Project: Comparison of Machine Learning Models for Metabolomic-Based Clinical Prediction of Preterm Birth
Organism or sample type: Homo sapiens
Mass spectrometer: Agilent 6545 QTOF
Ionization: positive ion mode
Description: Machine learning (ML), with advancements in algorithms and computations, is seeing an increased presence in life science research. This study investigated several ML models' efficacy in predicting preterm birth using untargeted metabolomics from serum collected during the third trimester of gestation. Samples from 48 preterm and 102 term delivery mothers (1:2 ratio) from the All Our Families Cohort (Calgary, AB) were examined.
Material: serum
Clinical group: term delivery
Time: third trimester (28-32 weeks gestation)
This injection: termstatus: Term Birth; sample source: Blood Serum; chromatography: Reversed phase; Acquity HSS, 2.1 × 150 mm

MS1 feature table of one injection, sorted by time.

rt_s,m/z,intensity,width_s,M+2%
218,239.088,2.3e3,6,-
218,189.123,2.6e3,3,-
219,467.175,9.5e2,4,-
219,413.214,1.6e3,7,-
219,185.104,1.1e3,5,-
220,76.523,1.8e3,4,-
220,171.099,1.2e3,4,-
220,117.549,3.3e3,4,-
220,133.065,2.1e3,3,-
220,311.126,1.6e3,2,-
220,125.535,1.3e3,4,-
220,124.006,1.1e3,4,-
220,208.133,1.1e3,5,-
220,102.091,4.1e3,4,-
220,96.080,2.0e3,4,-
220,153.578,1.7e3,3,-
220,97.537,1.3e3,4,-
220,295.163,8.6e2,5,-
221,155.154,1.0e3,5,-
221,234.109,1.2e3,4,-
221,212.118,9.1e2,3,-
221,158.096,2.2e3,4,-
222,255.170,3.8e3,3,-
222,573.311,1.2e3,6,-
222,344.157,1.2e3,3,-
222,184.097,1.5e3,4,-
223,283.174,1.8e3,3,-
223,238.104,1.4e3,4,-
223,161.065,1.4e3,3,-
223,259.114,5.6e3,3,-
223,213.109,4.5e3,5,-
223,209.137,2.0e3,3,-
223,110.536,8.8e2,3,-
224,101.530,7.0e3,3,-
224,122.046,2.0e3,2,-
224,131.049,1.3e3,4,-
224,102.032,9.6e2,3,-
224,95.085,5.6e3,4,-
224,207.062,3.9e3,6,-
224,225.042,2.9e3,3,-
224,81.017,1.9e3,3,-
224,335.157,1.1e3,4,-
224,271.114,3.5e3,4,-
224,240.120,2.9e3,4,-
224,151.076,1.9e3,3,-
224,187.096,1.9e3,7,-
224,163.073,1.6e3,4,-
224,243.053,1.4e3,6,-
224,543.277,1.3e3,20,-
225,200.089,3.9e3,3,-
225,169.086,3.7e3,3,-
225,249.070,2.7e3,6,-
225,653.361,4.0e3,3,-
225,133.538,2.1e3,7,-
225,273.130,1.2e3,5,-
225,142.544,8.7e2,6,-
225,252.133,1.7e3,3,-
225,193.093,1.2e3,3,-
226,122.053,1.4e3,10,-
226,330.177,2.9e3,3,-
226,159.113,2.5e3,3,-
226,245.099,5.3e3,4,-
227,129.102,1.7e3,5,-
227,239.138,1.4e3,4,-
227,233.126,6.7e3,3,-
227,319.135,6.4e3,3,-
227,195.099,5.7e3,3,-
227,180.099,5.6e3,3,-
227,359.166,2.2e3,4,-
227,155.106,1.7e3,3,-
227,343.031,1.6e3,3,-
228,431.232,1.4e3,12,-
228,388.183,8.9e2,5,-
228,171.112,4.7e3,4,-
228,144.102,3.4e3,4,-
228,125.106,2.1e3,4,-
228,804.433,9.6e2,3,-
228,520.261,8.8e2,6,-
229,315.147,3.8e3,3,-
229,617.313,2.6e3,4,-
229,448.240,2.3e3,8,-
229,283.114,2.1e3,7,-
229,556.308,2.1e3,6,-
229,178.083,1.7e3,4,-
229,293.098,1.6e3,6,-
229,905.481,1.2e3,3,-
229,475.226,1.0e3,3,-
229,432.208,9.0e2,4,-
229,589.318,3.3e3,16,-
229,464.235,3.0e3,4,-
229,472.218,1.6e3,3,-
229,379.182,1.1e3,4,-
229,344.156,8.7e2,4,-
229,197.078,6.6e3,6,-
229,483.256,3.4e3,12,-
229,160.169,1.3e3,4,-
229,165.091,1.3e3,4,-
230,229.104,5.2e3,4,-
230,102.091,2.8e3,4,-
230,295.128,2.0e3,3,-
